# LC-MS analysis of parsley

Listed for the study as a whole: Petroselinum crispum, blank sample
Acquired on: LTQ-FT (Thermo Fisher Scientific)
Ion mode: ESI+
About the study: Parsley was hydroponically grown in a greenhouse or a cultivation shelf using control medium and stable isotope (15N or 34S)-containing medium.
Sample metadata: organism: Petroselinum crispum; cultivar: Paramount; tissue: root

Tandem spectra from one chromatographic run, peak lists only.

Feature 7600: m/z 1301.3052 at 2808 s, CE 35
mz = [1269.487,1003.732,1282.579,1168.135,823.894];
y = [100,70,60,28,17];

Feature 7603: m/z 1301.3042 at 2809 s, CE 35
mz = [1238.884,622.433,1215.650,550.671,866.987];
y = [100,31,22,22,18];

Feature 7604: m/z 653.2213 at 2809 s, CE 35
mz = [271.088,272.066,434.135,433.115,273.096,435.192,490.235];
y = [100,98,40,18,15,10,6];

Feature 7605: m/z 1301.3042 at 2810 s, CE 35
mz = [1139.827,584.108,485.084,1283.750,754.620];
y = [100,99,74,55,20];

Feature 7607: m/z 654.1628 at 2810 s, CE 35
mz = [271.093,272.077,273.103,435.147,434.151,433.115,491.291,274.171,436.196];
y = [100,85,68,38,25,16,6,6,5];

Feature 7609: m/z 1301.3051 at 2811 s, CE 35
mz = [1273.658,1139.331];
y = [100,80];

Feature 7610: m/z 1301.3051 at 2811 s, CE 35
mz = [1087.549,1258.895];
y = [100,63];

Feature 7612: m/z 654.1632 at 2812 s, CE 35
mz = [271.074,272.070,273.089,435.158,434.295,433.133,491.248,274.103,436.151];
y = [100,81,71,36,24,15,6,6,5];

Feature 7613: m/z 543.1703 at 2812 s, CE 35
mz = [525.331,524.439,513.078,293.329,480.468,414.142,396.184,527.867,380.304,507.253,530.780,421.271,534.255,506.233];
y = [100,83,43,39,28,27,26,26,24,21,21,21,20,20];

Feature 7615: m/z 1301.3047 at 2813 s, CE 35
mz = [1247.527,900.273,1258.847,1037.534,1284.271];
y = [100,25,20,14,6];

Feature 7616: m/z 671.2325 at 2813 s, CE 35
mz = [359.210,653.294,495.156,271.159,652.412,432.962,451.359,645.125,627.422,651.305,639.563,649.316,419.147,447.338];
y = [100,78,75,67,47,46,35,30,30,29,20,19,14,14];

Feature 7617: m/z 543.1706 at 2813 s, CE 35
mz = [525.385,524.385,480.491,481.695,469.170,489.485,294.326,482.495,483.324,395.655,499.382,414.228,441.797,404.470];
y = [100,31,20,20,16,16,15,14,14,14,13,12,11,11];

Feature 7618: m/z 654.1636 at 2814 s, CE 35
mz = [271.130,272.101,273.104,435.162,434.114,433.114,436.083,274.196,491.255];
y = [100,71,69,38,21,15,7,7,6];

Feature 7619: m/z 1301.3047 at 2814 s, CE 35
mz = [1280.871,1266.767,1140.365];
y = [100,47,37];

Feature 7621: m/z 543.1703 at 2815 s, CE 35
mz = [525.395,524.582,533.715,480.448,380.194,205.015,468.959,478.332,507.621,387.387,439.239,378.419,302.918,506.594];
y = [100,58,32,28,27,23,19,18,17,13,13,12,12,11];

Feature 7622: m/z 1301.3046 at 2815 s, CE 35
mz = [1079.484,1259.745,527.975,1193.355,1126.437,1145.774];
y = [100,54,26,10,8,7];

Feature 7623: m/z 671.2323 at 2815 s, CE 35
mz = [495.356,359.280,271.128,433.147,451.292,651.081,653.015,627.443,418.902,652.125,655.028,509.383,639.665,434.338];
y = [100,63,34,31,26,24,21,18,15,14,14,12,11,9];

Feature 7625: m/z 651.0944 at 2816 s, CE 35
mz = [271.062,433.133];
y = [100,27];

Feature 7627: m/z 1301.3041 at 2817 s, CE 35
mz = [1283.858,1269.952,1222.866,1166.541,989.318];
y = [100,71,49,44,42];

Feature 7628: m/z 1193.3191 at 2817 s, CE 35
mz = [1149.253,618.321,621.399,748.115,1062.539,880.318,1031.447,1107.569,1134.100];
y = [100,80,62,39,35,32,25,21,15];

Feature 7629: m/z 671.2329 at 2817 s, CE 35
mz = [495.350,359.293,653.207,627.509,451.188,271.270,652.242,651.385,433.270,639.982,541.550,644.537,434.252,272.143];
y = [100,60,26,25,25,23,22,21,13,7,6,6,6,6];

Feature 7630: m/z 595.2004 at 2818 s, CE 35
mz = [301.125,463.247];
y = [100,34];

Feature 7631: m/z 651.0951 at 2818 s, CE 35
mz = [271.041,433.091];
y = [100,27];

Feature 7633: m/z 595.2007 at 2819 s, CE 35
mz = [301.115,463.210,576.500,577.316,551.359,286.079];
y = [100,43,10,7,5,5];

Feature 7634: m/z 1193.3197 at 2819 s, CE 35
mz = [1152.560,721.174,1013.790,1102.388,1174.539,959.710,1148.093,1146.620,560.209,1031.570,1111.569,713.727,697.264];
y = [100,85,52,41,39,32,28,22,22,18,17,17,16];

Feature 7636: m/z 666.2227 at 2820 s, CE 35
mz = [225.121,424.828,388.994,407.182,230.948,248.836,648.124,604.290,442.241,370.947,193.017,500.555,285.077,644.003];
y = [100,50,36,26,20,15,11,10,8,7,7,6,5,5];

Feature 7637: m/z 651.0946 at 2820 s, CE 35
mz = [271.096,433.101];
y = [100,27];

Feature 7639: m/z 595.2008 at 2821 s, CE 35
mz = [301.088,463.163,433.277];
y = [100,36,5];

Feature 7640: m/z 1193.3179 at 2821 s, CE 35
mz = [1162.395,1097.336,1176.153,649.563,1030.840,1037.639,1041.466,762.567,1157.263,1131.632,437.210];
y = [100,92,61,50,43,36,33,27,24,19,13];

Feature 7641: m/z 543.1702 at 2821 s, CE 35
mz = [381.331,525.314,303.321,534.845,526.347,479.797,390.780,414.248,498.386,456.807,470.824,527.258,483.948,529.176];
y = [100,88,79,79,77,43,37,36,35,34,32,31,30,30];

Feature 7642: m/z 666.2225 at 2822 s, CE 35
mz = [225.133,424.872,407.066,230.934,389.121,302.936,249.211,193.012,648.342,412.277,248.229,647.187,604.478,537.419];
y = [100,39,33,26,23,13,12,11,11,9,8,7,7,7];

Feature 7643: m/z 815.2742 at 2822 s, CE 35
mz = [796.463,797.438,712.711,685.397,682.336,661.691,733.602,448.944,660.483,623.371,490.328,378.441,673.484,511.335];
y = [100,72,43,27,25,23,22,21,21,20,18,16,15,15];

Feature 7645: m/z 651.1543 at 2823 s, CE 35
mz = [271.060,433.127];
y = [100,27];

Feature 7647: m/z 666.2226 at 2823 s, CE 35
mz = [225.016,389.064,406.741,424.817,285.260,650.524,230.917,651.705,420.042,639.323,522.454,473.467,605.807,528.605];
y = [100,69,50,42,25,20,18,16,15,15,13,13,11,11];

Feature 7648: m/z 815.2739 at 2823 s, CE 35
mz = [797.371,796.387,365.359,685.345,660.349,778.934,761.297,742.353,474.411,799.594,686.564,789.183,396.396,745.944];
y = [100,90,67,52,49,48,48,37,37,36,32,28,25,23];

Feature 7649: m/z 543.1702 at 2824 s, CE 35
mz = [526.272,381.294,525.356,508.219,415.254,478.764,534.282,414.300,362.426,205.252,422.687,482.008,487.284,337.127];
y = [100,78,69,47,29,26,26,25,19,19,18,18,17,16];

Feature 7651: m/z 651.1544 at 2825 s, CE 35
mz = [271.075,433.186];
y = [100,25];

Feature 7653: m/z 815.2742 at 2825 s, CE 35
mz = [796.833,774.268,660.498,617.269,707.695,771.476,797.616,653.277,587.256,449.139,321.224,785.099,623.145,539.084];
y = [100,51,48,39,35,31,26,25,25,24,21,20,20,20];

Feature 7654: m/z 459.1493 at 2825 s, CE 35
mz = [211.083,423.179,441.251,319.233,235.102,277.147,440.516,253.124,405.315,301.088,449.678,422.008,436.081,203.150];
y = [100,52,41,37,34,26,17,15,14,10,7,6,5,5];

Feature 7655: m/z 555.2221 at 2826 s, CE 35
mz = [537.250,519.362,473.352,501.348,491.241,483.389,455.312,393.234,445.306,411.274,457.272,351.216,305.244,375.160];
y = [100,28,21,16,14,9,8,8,7,6,6,6,5,5];

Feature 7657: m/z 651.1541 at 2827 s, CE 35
mz = [271.115,433.077];
y = [100,25];

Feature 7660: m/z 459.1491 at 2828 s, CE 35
mz = [211.075,423.172,441.257,319.152,235.069,277.209,405.124,253.192,301.197,440.509,179.045,203.103,450.354,444.375];
y = [100,51,51,37,33,33,19,16,15,14,10,8,6,5];

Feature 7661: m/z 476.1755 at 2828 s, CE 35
mz = [211.128,458.806,423.035,235.025,277.076,179.074,319.166,441.137,313.167,442.285,311.265,405.088,457.402,170.000];
y = [100,80,78,72,39,16,13,9,9,8,6,6,6,6];

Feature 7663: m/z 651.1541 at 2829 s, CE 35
mz = [271.104,433.117,272.182];
y = [100,25,9];

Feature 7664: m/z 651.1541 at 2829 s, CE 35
mz = [271.102,272.092,434.143,433.115,273.196,435.252,490.165];
y = [100,98,35,17,11,6,5];

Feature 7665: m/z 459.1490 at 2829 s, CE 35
mz = [211.100,423.113,441.174,235.081,319.234,277.076,405.174,253.080,301.217,440.237,223.133,414.431,450.250,203.112];
y = [100,58,48,38,37,36,22,19,12,7,6,6,5,5];

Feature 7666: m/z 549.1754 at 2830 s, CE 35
mz = [531.229,513.166,501.241,433.204,503.316,459.276,505.206,343.219,487.352,387.117,499.276,425.110,317.152,517.096];
y = [100,34,21,19,18,17,11,11,9,8,7,6,5,5];

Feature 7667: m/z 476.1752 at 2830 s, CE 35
mz = [211.006,458.924,423.078,235.105,277.198,179.126,203.106,319.308,441.080,405.113,422.460,313.223,147.023,347.169];
y = [100,64,63,56,24,20,9,9,9,7,6,6,5,5];

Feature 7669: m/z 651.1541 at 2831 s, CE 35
mz = [271.103,433.128,272.195];
y = [100,24,10];

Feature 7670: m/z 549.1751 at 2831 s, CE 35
mz = [531.217,513.224,433.309,501.299,503.278,459.178,343.183,505.247,487.299,499.309,317.129,425.249,517.207,387.222];
y = [100,34,21,19,19,16,12,12,9,9,7,6,6,5];

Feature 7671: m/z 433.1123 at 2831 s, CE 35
mz = [271.063];
y = [100];

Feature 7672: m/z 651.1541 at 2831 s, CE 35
mz = [271.144,272.110,434.124,433.145,273.154,435.211,490.191];
y = [100,91,32,14,8,5,4];

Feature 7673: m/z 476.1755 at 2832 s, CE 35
mz = [211.103,458.845,235.167,423.021,277.104,319.207,179.035,441.001,405.238,442.301,313.089,146.946,203.096,169.967];
y = [100,92,74,67,33,23,17,16,12,12,11,10,10,7];

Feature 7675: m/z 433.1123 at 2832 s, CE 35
mz = [271.094];
y = [100];

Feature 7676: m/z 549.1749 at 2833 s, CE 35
mz = [531.224,513.221,503.230,501.324,433.275,459.213,505.293,343.231,487.316,499.255,387.115,425.269,477.184,317.124];
y = [100,36,20,19,17,16,11,11,8,7,6,5,5,5];

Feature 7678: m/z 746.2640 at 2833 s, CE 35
mz = [728.344,654.428,615.648,515.667,655.898,549.194,415.430,584.403,702.759,715.756,681.566,387.401,501.051,518.142];
y = [100,46,41,39,38,34,32,29,25,25,25,24,20,20];

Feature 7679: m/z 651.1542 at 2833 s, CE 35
mz = [271.137,272.115,434.121,433.044,273.075,435.220,520.210];
y = [100,89,30,13,10,4,4];

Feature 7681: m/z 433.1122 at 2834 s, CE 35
mz = [271.102];
y = [100];

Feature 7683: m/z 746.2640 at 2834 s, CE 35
mz = [728.539,727.720,599.811,617.534,702.556,317.197,364.316,616.490,491.676,664.911,709.713,434.193,602.967,549.265];
y = [100,47,39,27,23,21,19,19,18,17,16,15,13,13];

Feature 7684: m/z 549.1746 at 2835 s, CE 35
mz = [531.213,532.236,513.234,503.292,459.207,433.239,501.274,514.330,505.288,343.111,504.296,460.298,502.239,317.126];
y = [100,59,27,26,23,21,20,17,15,12,12,11,10,9];

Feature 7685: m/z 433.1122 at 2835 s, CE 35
mz = [271.134,272.081];
y = [100,11];

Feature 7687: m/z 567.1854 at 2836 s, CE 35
mz = [531.329,549.166,272.146,271.082,503.300,517.208,513.286,434.241,521.262,487.276,187.025,505.250,499.269,273.173];
y = [100,94,28,20,19,16,16,15,14,14,14,11,9,7];

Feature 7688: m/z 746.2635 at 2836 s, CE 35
mz = [728.517,710.753,727.903,702.370,584.320,599.441,616.880,607.041,437.392,714.808,597.718,713.458,387.277,531.222];
y = [100,52,48,33,32,32,31,21,17,15,14,14,13,13];

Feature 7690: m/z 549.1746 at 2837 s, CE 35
mz = [532.351,531.262,514.279,504.319,434.262,459.234,502.260,503.314,513.258,460.317,433.197,506.257,488.243,343.249];
y = [100,53,33,18,17,16,15,15,13,13,12,11,11,11];

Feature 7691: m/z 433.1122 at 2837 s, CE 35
mz = [271.139,272.093];
y = [100,13];

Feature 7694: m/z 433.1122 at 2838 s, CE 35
mz = [271.119,272.092];
y = [100,11];

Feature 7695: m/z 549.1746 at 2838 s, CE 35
mz = [531.244,532.331,513.242,503.297,459.227,501.270,433.232,514.261,343.128,504.443,505.296,317.191,460.269,434.216];
y = [100,43,26,23,22,18,17,15,13,12,11,9,9,9];

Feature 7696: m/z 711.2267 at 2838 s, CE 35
mz = [459.190,693.435,697.743,399.265,692.318,549.400,454.197,531.287,666.333,649.446,565.431,275.343,639.315,579.288];
y = [100,90,71,68,68,66,63,49,46,45,42,30,29,29];

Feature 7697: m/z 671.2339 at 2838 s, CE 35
mz = [495.397,437.213,652.707,638.909,408.153,400.179,421.659,642.641,653.461,626.450,640.418,272.213,491.310,551.373];
y = [100,38,36,32,32,30,24,22,21,17,17,17,15,14];

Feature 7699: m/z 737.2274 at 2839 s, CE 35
mz = [271.061,433.127,575.336];
y = [100,55,12];

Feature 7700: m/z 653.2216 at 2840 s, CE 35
mz = [271.171,272.081,434.169,433.176,273.169,520.196,435.251];
y = [100,96,24,13,11,9,5];

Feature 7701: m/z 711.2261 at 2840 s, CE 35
mz = [459.304,693.447,692.408,399.350,649.340,453.741,699.189,531.401,505.251,696.390,549.191,454.368,652.029,462.131];
y = [100,61,51,43,32,30,25,20,20,19,19,18,16,15];

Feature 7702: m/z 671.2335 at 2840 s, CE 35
mz = [495.491,653.416,626.363,627.373,429.504,606.717,433.434,584.472,272.260,551.470,491.130,335.312,580.517,652.320];
y = [100,65,60,44,38,35,33,33,30,29,27,26,22,21];

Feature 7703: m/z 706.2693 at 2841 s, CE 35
mz = [605.839,660.102,670.474,577.305,687.179,447.153,694.070,662.068,542.152,661.052,566.202,436.259,523.288,507.698];
y = [100,89,79,79,64,56,51,44,43,38,34,32,31,30];

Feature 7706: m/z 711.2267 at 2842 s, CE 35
mz = [693.547,692.635,459.373,399.351,581.218,648.487,674.034,569.852,454.422,549.157,487.353,582.758,515.256,372.450];
y = [100,83,68,64,53,38,33,32,31,27,27,20,19,17];

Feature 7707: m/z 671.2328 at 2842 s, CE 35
mz = [653.586,495.342,585.371,626.976,271.077,272.081,654.627,533.241,472.579,652.545,584.409,401.298,570.559,509.058];
y = [100,99,44,43,42,39,32,32,31,30,28,28,22,18];

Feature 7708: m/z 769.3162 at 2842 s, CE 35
mz = [751.286,733.429,720.927,249.051,746.916,639.304,592.517,703.023];
y = [100,9,6,6,5,5,5,4];

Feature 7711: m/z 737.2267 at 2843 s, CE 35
mz = [271.099,433.104,575.275];
y = [100,52,10];

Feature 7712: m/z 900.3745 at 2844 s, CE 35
mz = [330.256,716.357,785.360,813.389,580.433,758.492,882.482,604.374,606.234,275.137,390.255,261.125,465.274,535.289];
y = [100,61,43,38,30,21,20,17,16,16,15,14,12,12];

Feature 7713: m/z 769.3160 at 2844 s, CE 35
mz = [751.325,733.475,750.637,721.430,249.146,738.329];
y = [100,17,10,8,5,5];

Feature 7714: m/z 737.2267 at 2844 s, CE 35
mz = [271.061,433.123,272.161,434.194,575.312,576.326];
y = [100,49,32,23,12,8];

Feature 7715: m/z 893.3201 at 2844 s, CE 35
mz = [874.272,857.060,761.248,849.734,830.502,752.652,818.491,443.059,826.533,725.354,829.451,549.656,763.541,623.515];
y = [100,72,58,50,41,37,29,24,24,23,22,22,21,21];

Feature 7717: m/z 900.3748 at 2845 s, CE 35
mz = [330.209,716.365,785.469,813.521,580.305,882.455,261.103,606.345,604.349,390.245,535.198,275.171,758.482,312.181];
y = [100,68,36,29,27,21,19,18,18,16,15,15,13,10];

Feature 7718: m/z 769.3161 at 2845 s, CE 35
mz = [751.358,733.320,721.269,739.460];
y = [100,14,7,5];

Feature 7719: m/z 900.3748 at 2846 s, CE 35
mz = [330.175,716.318,785.298,580.323,813.484,390.328,331.199,261.060,882.338,717.372,606.392,275.162,883.466,465.365];
y = [100,61,28,23,22,16,16,15,15,15,15,13,13,13];

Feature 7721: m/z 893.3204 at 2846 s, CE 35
mz = [874.691,865.258,641.569,859.352,875.458,849.523,605.055,762.201,467.328,763.420,760.588,761.387,789.833,612.451];
y = [100,43,35,31,28,27,24,24,23,21,19,18,17,15];

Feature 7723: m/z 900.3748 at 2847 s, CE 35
mz = [330.294,716.379,785.458,813.468,580.422,882.371,606.416,275.085,758.470,261.060,390.186,491.125,883.544,535.307];
y = [100,65,34,30,25,24,20,15,15,14,14,14,12,12];

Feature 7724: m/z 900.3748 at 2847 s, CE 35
mz = [330.159,716.262,785.369,882.484,580.337,813.389,717.367,606.316,261.081,331.243,275.153,390.222,758.453,535.205];
y = [100,58,33,24,23,22,20,17,15,15,14,13,12,11];

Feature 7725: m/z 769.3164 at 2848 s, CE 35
mz = [752.379,751.580,722.161,734.311,733.382,721.366,725.406];
y = [100,97,22,14,6,5,5];

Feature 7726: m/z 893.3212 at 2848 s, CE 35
mz = [849.342,848.551,795.336,875.615,693.923,845.358,844.574,778.652,717.521,797.305,832.983,873.714,874.376,853.798];
y = [100,60,54,49,34,34,32,31,30,29,26,25,24,24];

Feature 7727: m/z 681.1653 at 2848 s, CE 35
mz = [301.130,523.297,644.387,648.337,533.434,463.063,662.450,519.324,630.311,522.192,286.273,612.514,470.550,647.074];
y = [100,84,64,46,35,22,21,16,15,14,7,6,6,5];
